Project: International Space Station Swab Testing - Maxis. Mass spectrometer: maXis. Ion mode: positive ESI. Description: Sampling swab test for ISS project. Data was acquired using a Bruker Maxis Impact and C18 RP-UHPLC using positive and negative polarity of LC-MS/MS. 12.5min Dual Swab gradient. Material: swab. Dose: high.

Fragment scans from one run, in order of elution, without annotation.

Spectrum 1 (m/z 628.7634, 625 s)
strong (>30%): 628.763
weak (<5%): 447.293 505.338 621.421 389.252 438.291 563.380 117.092 380.249 175.133 351.228 409.274 496.832 99.082 371.240 448.302 313.201 496.332 467.316 409.771 331.211 387.240

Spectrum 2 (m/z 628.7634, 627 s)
strong (>30%): 628.763
weak (<5%): 447.296 389.252 505.338 621.425 467.313 563.377 380.246 409.270 331.212 438.290 496.333 175.133 448.303 313.199 409.771 506.338 390.261 467.810 117.090 351.228 525.354

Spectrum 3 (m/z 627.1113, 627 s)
strong (>30%): 624.039 389.255 447.295 505.336 621.422 467.313 563.380 438.289 409.272 380.244 496.331 117.091
medium (5-30%): 467.812 351.225 409.773 175.134 561.362 622.422 564.384 115.076 448.305 496.837

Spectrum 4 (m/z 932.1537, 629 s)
strong (>30%): 932.154
medium (5-30%): 930.643
weak (<5%): 157.122 737.503 505.337 389.256 679.469 157.102 795.546 447.295 563.385 117.093 448.306 244.168 621.420 313.199 81.033 911.636 797.558 622.451 186.121

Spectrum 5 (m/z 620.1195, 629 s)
strong (>30%): 540.010 477.992 558.020
medium (5-30%): 393.973 475.997 447.295 455.992 389.254 413.980 409.270 415.975 438.289 380.248 467.311 505.337 541.014 117.091 331.956 496.333 351.960 409.770 467.813

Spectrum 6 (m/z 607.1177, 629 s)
strong (>30%): 117.092 175.135 115.076 605.422 99.080 337.101 157.123
medium (5-30%): 467.319 604.417 447.309 87.046 233.171 497.342 116.077 295.132 604.080 111.122

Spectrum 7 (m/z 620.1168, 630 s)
strong (>30%): 540.009 477.993
medium (5-30%): 558.021 393.972 476.000 438.291 389.254 447.295 455.990 380.248 496.332 413.981 409.270 467.313 541.012 438.789 415.973 117.092 331.958 351.224 351.962 505.337

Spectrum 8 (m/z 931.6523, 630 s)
strong (>30%): 931.651
weak (<5%): 563.379 117.092 505.334 175.133 737.514 679.469 186.123 621.419 273.186 795.544 157.123 389.250 233.176 622.432 911.635 447.292 157.103 331.213 215.146 337.107 854.602

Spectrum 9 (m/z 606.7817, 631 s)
strong (>30%): 117.092 175.134 157.122 115.076 233.177 604.466 603.468 87.041 604.414
medium (5-30%): 108.084 603.419 95.084 101.060 495.263 295.157 381.187 279.113 118.096

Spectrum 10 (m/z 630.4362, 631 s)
strong (>30%): 628.764
weak (<5%): 628.426 628.092 630.437

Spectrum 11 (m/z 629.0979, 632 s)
strong (>30%): 629.098
weak (<5%): 447.295 389.254 505.336 563.379 621.423 409.268 438.292 117.092 467.314 380.249 313.201 331.211 371.242 157.103 351.225 496.332 506.341 622.430 525.350 175.133 409.770

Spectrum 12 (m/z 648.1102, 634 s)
strong (>30%): 648.111
medium (5-30%): 337.106 338.109
weak (<5%): 563.380 438.288 628.767 621.424 409.268 175.132 389.261 467.308 380.248 503.330 629.102 447.290 117.091 603.413 496.336 554.374 400.269 365.147 525.359

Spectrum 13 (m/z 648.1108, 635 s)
strong (>30%): 648.110
medium (5-30%): 337.106
weak (<5%): 389.256 409.266 338.108 496.331 621.420 563.384 467.311 438.288 447.296 629.098 117.091 505.337 380.246 186.124 438.795 387.243 115.078 445.278 583.897 525.355

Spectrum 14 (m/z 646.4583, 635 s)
strong (>30%): 337.109 447.297 438.292 467.310 621.421 505.339 409.268 389.250 563.388 313.200 409.766 445.284 350.220 643.463 525.345 380.754 380.253 496.334 351.222 564.390 437.283 390.259

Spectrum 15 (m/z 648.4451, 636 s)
strong (>30%): 648.445
medium (5-30%): 337.107
weak (<5%): 389.253 505.341 438.287 447.297 467.312 621.421 496.332 563.379 409.270 338.108 331.212 496.839 351.221 380.253 117.092 554.378 506.342 233.178 438.792 409.777

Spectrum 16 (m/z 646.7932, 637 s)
strong (>30%): 337.105 621.424 447.298 389.252 563.376 409.266 438.291 496.333 467.312 117.091 505.338 380.248 371.243 525.352 380.752 115.075
medium (5-30%): 331.212 438.792 186.125 409.768 503.319 175.134

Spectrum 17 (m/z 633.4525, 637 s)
strong (>30%): 630.098 629.761 630.433 117.092
medium (5-30%): 108.086 137.107 389.252 87.045 157.123 563.377 115.075 175.133 447.292 249.062 505.337 81.033 629.436 619.408 99.081 621.414 629.095 233.177

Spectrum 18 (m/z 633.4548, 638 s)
strong (>30%): 630.102 629.766 630.439 117.091 87.045
medium (5-30%): 447.297 389.248 175.134 505.329 108.085 99.082 137.108 563.376 621.422 503.326 115.074 186.126 81.034 215.162 631.469 157.123 247.052

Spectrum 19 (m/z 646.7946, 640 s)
strong (>30%): 505.341 447.297 389.256 438.289 621.423 563.383 409.268 467.312 496.332 117.091 337.107 371.242 525.355 380.752 380.251 467.814 496.838 331.214
medium (5-30%): 175.133 351.224 622.427 186.125

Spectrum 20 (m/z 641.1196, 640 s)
strong (>30%): 438.291 638.097 380.249 389.252 638.428 409.270 467.312 117.091 447.297 638.765 496.332 409.773 563.382 505.336 351.228 467.815 175.133 371.243 554.374 525.354 438.791 621.424

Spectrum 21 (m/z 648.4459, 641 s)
strong (>30%): 648.446
weak (<5%): 447.297 389.254 505.338 467.312 621.422 563.381 409.270 337.108 438.291 380.248 496.333 117.091 525.356 467.813 175.134 496.831 331.211 313.201 438.793 409.770 525.855

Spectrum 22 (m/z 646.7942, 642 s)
strong (>30%): 447.296 389.254 409.270 621.423 467.311 563.378 505.339 438.291 496.336 117.091 380.250 175.134 313.201 467.813 409.772 525.351 371.243 351.228 438.794 331.210 380.750 186.125

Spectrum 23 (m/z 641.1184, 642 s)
strong (>30%): 447.297 409.268 467.310 389.253 438.290 638.429 496.334 380.249 117.092 505.338 438.793 409.770 638.099 525.353 638.763 313.200 563.382 621.422 175.134 496.834 467.813 371.242

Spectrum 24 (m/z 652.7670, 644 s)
strong (>30%): 649.449 649.115 649.785
medium (5-30%): 337.105 648.780 652.769 650.115 648.440
weak (<5%): 338.109 621.421 650.453 563.387 447.298 648.109 389.254 249.065 117.092

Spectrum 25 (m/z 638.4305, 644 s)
strong (>30%): 438.292 447.297 467.310 380.246 409.269 389.254 496.336 117.091 638.430 505.340 525.352 351.225 438.790 467.814 313.200 554.373 331.210 496.835 621.425 175.134
medium (5-30%): 563.381 380.750

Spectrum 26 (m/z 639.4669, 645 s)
strong (>30%): 409.269 438.291 447.294 467.311 389.253 496.332 380.247 117.092 505.340 467.814 438.793 409.773 313.200 525.352 175.133 351.229 554.377 380.749 371.242 186.124 331.213
medium (5-30%): 496.832

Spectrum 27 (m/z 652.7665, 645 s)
strong (>30%): 649.449 649.116 649.781
medium (5-30%): 337.107 648.779 652.774 650.116 648.447
weak (<5%): 338.112 650.450 621.425 505.337

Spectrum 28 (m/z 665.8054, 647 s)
strong (>30%): 648.111 648.446 648.781 621.420 663.476 409.265 563.378 117.092 447.297
medium (5-30%): 115.077 505.341 496.836 437.281 662.781 649.115 387.237 438.292 175.135 503.331 389.256 157.106 467.311

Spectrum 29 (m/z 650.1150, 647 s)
strong (>30%): 648.446 648.112

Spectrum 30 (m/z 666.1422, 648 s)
strong (>30%): 648.113 648.445 648.784 447.295 409.270 663.466 445.281 467.314 389.251 175.134
medium (5-30%): 438.293 621.426 117.091 115.075 563.387 467.815 313.201 505.334 380.244 387.233 438.790 371.241

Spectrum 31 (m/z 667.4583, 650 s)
strong (>30%): 667.458
weak (<5%): 648.111 447.297 648.443 648.780 409.269 389.252 505.336 467.308 380.248 496.335 117.092 563.377 438.292 621.421 525.356 438.792 437.282 496.835 467.811 387.234 371.240

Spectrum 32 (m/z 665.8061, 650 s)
strong (>30%): 447.297 389.253 409.269 621.425 505.337 563.381 496.334 438.290 467.311 175.134 663.467 525.351 115.076 648.110 380.247 648.445 648.777 408.261 117.091 496.834 438.793 467.811

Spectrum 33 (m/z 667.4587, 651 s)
strong (>30%): 667.458
weak (<5%): 447.296 380.250 467.309 438.291 409.268 389.253 505.339 563.383 621.423 496.334 467.814 525.357 175.134 648.445 409.769 117.093 438.791 554.378 648.111 351.225 371.246

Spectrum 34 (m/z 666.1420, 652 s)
strong (>30%): 505.340 389.255 438.290 409.268 447.295 621.423 563.383 467.310 380.249 496.336 409.772 175.134 117.091 496.838 351.228 438.795 313.199 467.814 503.324 371.245 157.102 648.445

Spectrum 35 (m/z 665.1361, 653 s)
strong (>30%): 447.297 409.268 389.255 621.424 438.291 505.338 467.311 563.381 380.250 496.332 175.134 409.772 117.091 467.814 313.201 496.833 371.244 525.354 380.753 351.228
medium (5-30%): 525.856 438.788

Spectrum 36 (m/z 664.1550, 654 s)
strong (>30%): 447.297 438.292 409.269 505.337 389.253 467.312 380.249 438.792 621.426 563.382 117.091 409.773 496.336 525.354 467.814 351.229 175.134 313.202 496.833 380.748 371.243
medium (5-30%): 554.375

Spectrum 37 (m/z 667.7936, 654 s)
strong (>30%): 667.794
weak (<5%): 447.297 467.313 409.269 621.423 438.291 505.338 389.254 380.248 563.383 117.092 496.336 525.354 496.836 438.793 409.773 371.243

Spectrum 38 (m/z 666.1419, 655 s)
strong (>30%): 447.297 438.292 389.254 563.380 467.312 621.424 505.340 409.271 496.333 380.248 525.355 117.092 438.790 409.771 467.816 371.242 351.225 175.134 496.834 554.377 331.210
medium (5-30%): 186.123

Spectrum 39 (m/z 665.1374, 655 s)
strong (>30%): 447.296 438.292 505.340 389.255 409.270 621.425 380.248 563.382 467.312 496.334 117.091 525.353 175.135 467.815 438.791 525.857 409.771 496.833 554.377 506.340 186.125 371.243

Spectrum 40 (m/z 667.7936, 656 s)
strong (>30%): 667.793
weak (<5%): 447.297 409.271 563.382 438.291 467.311 389.253 621.422 505.337 380.248 496.333 117.092 525.353 467.811 351.226 496.835 313.200 438.792 175.133

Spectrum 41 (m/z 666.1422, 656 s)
strong (>30%): 447.296 438.290 389.254 409.269 505.338 621.423 467.312 563.380 117.091 496.333 380.249 525.353 438.792 175.133 313.199 467.815 186.125 371.244 554.375 409.771 351.226 331.212

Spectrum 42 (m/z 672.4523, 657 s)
strong (>30%): 669.130 668.796 672.454
medium (5-30%): 668.460 669.464 668.125 667.796 669.804 447.300 621.424 648.453
weak (<5%): 389.258 648.115 365.154 642.441 563.384 203.094 249.059 175.069 481.236 174.072 337.110

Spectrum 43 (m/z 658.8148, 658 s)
strong (>30%): 438.292 409.270 467.312 380.250 447.295 496.335 389.253 438.793 467.815 117.092 505.338 409.772 525.354 496.836 175.134 351.227 331.211 313.201
medium (5-30%): 233.176 621.425 371.244 525.855

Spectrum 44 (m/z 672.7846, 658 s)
strong (>30%): 672.787 669.129 669.462
medium (5-30%): 669.800 668.468 668.794 621.425 249.066 423.195 597.333 563.382 307.103 642.105 668.122 365.140 175.137 467.316 505.336 648.104 525.354 647.835 438.282

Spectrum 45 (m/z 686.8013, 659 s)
strong (>30%): 686.805 667.794 667.459 668.127
medium (5-30%): 668.460 668.792
weak (<5%): 447.291 666.787 679.479 365.138 115.077 389.248 261.138 290.154 337.108 445.287 438.776 667.134 117.090 621.422

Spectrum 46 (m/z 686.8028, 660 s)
strong (>30%): 686.806 667.459 667.794
medium (5-30%): 668.128 668.461
weak (<5%): 668.797 679.472 467.315 621.426 409.269 525.359 438.284 447.301 389.257 467.803 203.091 666.785 563.378 117.092 380.248 505.330 379.238

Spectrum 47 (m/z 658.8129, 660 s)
strong (>30%): 438.291 409.270 496.333 467.312 380.248 447.295 389.253 117.091 409.771 438.792 525.355 496.836 175.134 467.814 351.226 505.340 313.201 554.376 342.222
medium (5-30%): 186.123 380.748 157.104

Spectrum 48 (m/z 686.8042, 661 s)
strong (>30%): 686.806 667.793 667.458
medium (5-30%): 668.129 668.463
weak (<5%): 668.806 679.465 409.270 447.301 467.314 563.379 621.416 505.339 186.124 466.304 495.325 380.248 445.290 117.090 667.384 115.076 389.254

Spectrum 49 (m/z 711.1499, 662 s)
strong (>30%): 711.148
medium (5-30%): 365.139 667.456 667.799 366.142 687.142 668.130 668.457 686.136
weak (<5%): 287.149 345.187 337.107 686.465 525.353 686.791 229.103 389.250 687.478 447.292 496.335 680.803 679.470

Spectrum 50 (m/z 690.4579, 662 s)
strong (>30%): 687.141 687.476 686.805 667.794 687.808 667.461
medium (5-30%): 668.128 688.145 668.460
weak (<5%): 688.477 668.797 686.466

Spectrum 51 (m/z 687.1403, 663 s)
strong (>30%): 687.141
medium (5-30%): 667.792 667.459 668.129
weak (<5%): 668.469 668.796 447.297 496.335 621.425 438.789 157.103 409.269 351.230 679.471 117.091 685.449 350.217 496.833 389.252 467.310 380.251 115.075

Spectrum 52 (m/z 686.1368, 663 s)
strong (>30%): 686.135
medium (5-30%): 667.793 667.461 668.130 668.460
weak (<5%): 447.293 438.288 679.469 505.341 563.384 409.270 389.255 621.422 380.246 467.311 496.835 409.768 273.185 438.796 313.204 680.465 371.242

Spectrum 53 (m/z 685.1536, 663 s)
strong (>30%): 667.793 667.458 668.127 679.463
medium (5-30%): 621.426 668.461 389.256 409.268 505.342 496.336 563.384 438.294 380.251 447.293 467.812 438.794 668.788 387.235 115.076 117.091 467.313 331.209

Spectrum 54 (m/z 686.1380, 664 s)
strong (>30%): 686.136
medium (5-30%): 667.457 667.793 668.125
weak (<5%): 668.464 467.312 679.469 447.299 389.255 438.289 496.331 621.424 554.376 380.250 409.271 438.793 505.336 563.382 525.352 467.814 115.075 554.873

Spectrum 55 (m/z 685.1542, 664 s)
strong (>30%): 667.796 667.460 668.129 679.466 447.297 496.337 621.425 467.314 409.269 438.290 505.338 389.254 117.091
medium (5-30%): 563.380 438.791 351.228 175.134 380.246 409.770 387.236 525.352 380.750

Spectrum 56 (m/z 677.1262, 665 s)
strong (>30%): 677.127 365.138
medium (5-30%): 337.106 380.252 438.289 409.271 467.315 505.334 389.253 496.329 467.811 438.792 525.354 554.378 409.770 366.143 661.457 447.296 661.793 437.285
weak (<5%): 583.401 496.839

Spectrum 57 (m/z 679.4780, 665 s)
strong (>30%): 677.126 676.790 677.460 365.138 677.793
medium (5-30%): 337.107 467.312 496.334 366.142 409.271 438.289 175.134 447.294 525.355 445.280 380.247 661.455 117.091 389.251 387.239 496.832 437.278

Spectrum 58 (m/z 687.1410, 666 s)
strong (>30%): 687.141
weak (<5%): 667.458 667.795 409.270 668.128 447.296 438.292 467.314 679.463 389.253 621.423 380.247 496.333 525.351 505.337 563.382 438.791 351.225 117.091 554.375 331.215 496.834

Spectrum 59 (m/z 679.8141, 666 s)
strong (>30%): 676.792 677.126 677.459 365.139 337.107 677.795
medium (5-30%): 438.290 380.247 389.254 409.271 496.331 467.310 447.296 525.358 366.142 678.131 505.338 117.091 467.814 379.240 409.772 387.241

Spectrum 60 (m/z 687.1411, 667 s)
strong (>30%): 687.141
weak (<5%): 438.292 667.459 667.791 447.296 389.254 409.268 505.339 467.315 679.465 563.381 621.422 380.247 668.127 496.333 525.351 685.443 351.228 117.091 438.788 554.374 668.465

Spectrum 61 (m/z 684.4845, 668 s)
strong (>30%): 447.296 505.340 409.270 467.313 389.254 496.332 438.294 679.465 621.423 380.249 563.381 117.092 351.226 525.354 438.794 496.837 467.815 233.175 409.771 371.244
medium (5-30%): 99.081 157.104

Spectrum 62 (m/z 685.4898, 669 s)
strong (>30%): 447.296 438.292 496.333 679.464 467.312 409.271 505.337 389.254 563.383 380.249 621.425 525.354 496.835 438.796 409.771 554.375 175.134 351.229 448.300 467.813 313.200 117.091

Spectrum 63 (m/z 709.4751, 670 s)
strong (>30%): 686.807 687.142 687.475
medium (5-30%): 687.812 365.139 706.156 366.141 706.486 705.816 688.142
weak (<5%): 495.277 607.390 663.452 706.832 707.486 686.469 551.332 688.487 686.136 367.145 337.100
